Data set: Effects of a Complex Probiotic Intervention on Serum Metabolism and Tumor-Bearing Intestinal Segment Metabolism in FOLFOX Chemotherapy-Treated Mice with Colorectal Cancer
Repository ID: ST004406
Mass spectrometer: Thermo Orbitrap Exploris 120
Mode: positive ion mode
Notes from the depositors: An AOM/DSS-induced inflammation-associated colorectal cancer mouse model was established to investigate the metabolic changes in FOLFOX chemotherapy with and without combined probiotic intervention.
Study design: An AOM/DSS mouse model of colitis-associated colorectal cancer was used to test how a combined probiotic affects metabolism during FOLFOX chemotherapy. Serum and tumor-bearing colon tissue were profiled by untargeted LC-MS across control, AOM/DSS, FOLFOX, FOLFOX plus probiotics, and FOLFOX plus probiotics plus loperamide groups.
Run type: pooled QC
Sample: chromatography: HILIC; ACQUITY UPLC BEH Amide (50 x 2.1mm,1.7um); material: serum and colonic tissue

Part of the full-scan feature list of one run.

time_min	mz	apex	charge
4.26	374.156	6.9e5	-
4.26	397.256	6.5e5	1
4.26	245.077	5.8e5	-
4.26	653.112	5.1e5	-
4.26	346.208	5.1e5	-
4.26	432.222	3.1e5	-
4.26	503.258	3.0e5	-
4.26	233.150	2.6e5	-
4.27	272.172	3.4e6	1
4.27	484.117	9.3e5	1
4.27	299.085	8.8e5	-
4.27	140.093	3.6e5	-
4.27	376.194	3.5e5	-
4.27	315.059	3.3e5	-
4.27	191.139	2.5e5	-
4.28	314.121	5.5e5	-
4.28	249.072	3.6e5	-
4.28	690.354	2.8e5	1
4.28	246.181	2.7e5	-
4.29	276.155	2.1e6	1
4.29	428.037	1.9e6	1
4.29	450.019	4.0e5	-
4.29	340.081	3.5e5	-
4.29	347.193	2.6e5	-
4.30	324.059	1.1e6	1
4.30	255.134	3.3e5	-
4.30	480.280	2.6e5	-
4.31	200.953	5.6e5	-
4.31	346.041	3.8e5	-
4.31	216.927	2.7e5	-
4.31	247.140	2.2e5	-
4.33	574.809	1.0e6	2
4.33	313.029	3.9e5	-
4.33	219.134	3.3e5	-
4.33	346.055	3.0e5	-
4.33	248.078	2.7e5	-
4.33	273.037	2.4e5	-
4.34	204.134	2.3e6	1
4.34	225.123	1.0e6	1
4.34	219.005	4.5e5	-
4.34	332.193	2.8e5	-
4.34	530.773	2.5e5	-
4.35	364.065	1.4e6	1
4.35	165.051	8.4e5	-
4.35	539.290	4.7e5	2
4.35	223.075	3.8e5	-
4.35	388.219	3.5e5	-
4.36	329.193	2.9e6	1
4.36	223.082	1.3e6	1
4.36	122.081	1.1e6	-
4.36	147.113	6.4e5	-
4.36	315.203	4.1e5	1
4.36	243.151	3.7e5	-
4.36	386.047	3.5e5	-
4.36	362.203	3.5e5	-
4.36	313.112	2.9e5	-
4.37	262.176	1.4e6	1
4.37	261.156	1.0e6	-
4.37	140.002	4.9e5	-
4.37	612.128	2.5e5	-
4.37	756.869	2.3e5	2
4.38	208.118	4.6e5	-
4.38	433.204	4.1e5	-
4.39	399.144	1.2e6	1
4.39	449.077	7.3e5	1
4.39	690.597	4.1e5	-
4.39	457.252	3.4e5	-
4.39	690.347	2.9e5	2
4.39	488.258	2.7e5	-
4.39	465.051	2.3e5	-
4.42	283.019	2.4e6	1
4.42	271.152	2.3e6	2
4.42	243.026	7.9e5	-
4.42	278.063	7.2e5	-
4.42	225.016	6.0e5	-
4.42	149.128	5.1e5	-
4.42	205.118	5.0e5	-
4.42	305.001	5.0e5	-
4.42	521.067	4.4e5	-
4.42	320.975	4.2e5	-
4.42	543.049	3.4e5	-
4.42	541.298	3.3e5	1
4.43	261.037	1.0e6	1
4.43	170.057	7.4e5	-
4.43	298.993	4.7e5	-
4.43	489.231	3.6e5	2
4.43	402.979	3.2e5	-
4.43	127.039	2.6e5	-
4.44	419.225	3.8e5	-
4.44	664.172	2.4e5	-
4.45	235.071	1.2e6	1
4.45	266.160	9.2e5	1
4.46	293.098	1.4e6	1
4.46	584.133	1.1e6	-
4.46	314.668	3.5e5	-
4.46	424.038	3.2e5	-
4.48	235.092	1.1e6	-
4.48	244.165	8.9e5	1
4.48	402.056	8.1e5	1
4.48	433.215	2.6e5	-
4.49	233.149	3.0e6	1
4.49	517.742	2.7e5	2
4.49	185.990	2.3e5	-
4.50	338.076	1.7e6	1
4.50	389.132	5.0e5	1
4.50	543.075	2.6e5	-
4.50	283.967	2.5e5	-
4.51	305.027	1.3e6	1
4.51	424.064	9.6e5	1
4.51	302.164	9.6e5	2
4.51	220.003	4.7e5	-
4.51	446.046	3.4e5	-
4.51	375.098	3.0e5	-
4.51	488.257	2.6e5	-
4.51	299.970	2.5e5	-
4.51	422.978	2.3e5	-
4.52	164.008	1.5e6	-
4.52	179.982	4.1e5	-
4.52	304.161	3.9e5	-
4.52	387.089	2.8e5	-
4.53	605.310	1.2e6	2
4.54	350.066	2.1e6	1
4.54	556.137	6.2e5	1
4.54	368.077	2.8e5	-
4.54	1019.263	2.7e5	-
4.54	1018.976	2.6e5	-
4.56	464.081	8.6e5	1
4.56	478.919	3.2e5	3
4.56	392.114	2.5e5	-
4.57	635.141	1.0e6	1
4.57	754.179	6.5e5	1
4.57	307.083	4.2e5	-
4.57	681.048	4.1e5	3
4.57	669.079	3.2e5	-
4.57	651.114	2.7e5	-
4.57	389.105	2.6e5	-
4.58	763.906	6.8e5	2
4.58	1019.119	3.7e5	-
4.58	457.258	3.7e5	2
4.58	98.985	2.4e5	-
4.59	463.587	8.2e5	3
4.59	671.044	7.9e5	3
4.59	601.335	4.1e5	1
4.59	695.383	4.0e5	-
4.59	184.050	3.7e5	-
4.59	415.135	3.6e5	-
4.59	174.112	2.9e5	-
4.60	184.056	1.1e6	-
4.60	234.087	3.0e5	-
4.60	796.224	3.0e5	-
4.60	414.884	2.8e5	-
4.60	208.652	2.4e5	-
4.61	347.074	8.7e5	-
4.61	754.659	8.6e5	-
4.61	325.092	8.2e5	-
4.61	754.408	5.2e5	-
4.61	1045.533	5.1e5	1
4.62	394.087	1.0e6	-
4.62	619.673	9.2e5	-
4.62	125.000	9.0e5	-
4.62	86.096	7.5e5	-
4.62	304.098	3.5e5	-
4.63	185.071	3.3e6	-
4.63	286.087	2.2e6	1
4.63	222.029	2.0e6	-
4.63	389.120	6.9e5	-
4.63	539.289	5.9e5	-
4.63	98.985	5.6e5	-
4.63	366.053	5.1e5	-
4.63	204.147	5.1e5	-
4.63	499.973	3.9e5	-
4.63	341.988	3.6e5	-
4.63	455.155	3.5e5	-
4.64	342.016	1.3e6	-
4.64	618.354	1.0e6	3
4.64	326.014	6.3e5	-
4.64	158.128	2.8e5	-
4.64	357.934	2.5e5	-
4.65	487.098	8.0e5	1
4.65	443.965	3.5e5	-
4.67	184.093	1.0e6	-
4.67	582.805	9.3e5	-
4.67	304.032	5.7e5	-
4.67	655.935	3.5e5	-
4.67	352.064	3.1e5	-
4.67	765.090	2.9e5	-
4.67	521.968	2.7e5	-
4.67	556.820	2.7e5	2
4.68	345.078	9.9e5	-
4.68	184.098	7.4e5	-
4.68	950.961	3.4e5	-
4.68	718.040	3.4e5	-
4.68	486.254	2.4e5	-
4.68	262.069	2.3e5	-
4.70	375.224	1.7e6	-
4.70	551.302	5.7e5	-
4.70	474.754	2.3e5	-
4.71	437.261	2.4e6	2
4.71	340.028	1.1e6	-
4.71	442.747	6.2e5	2
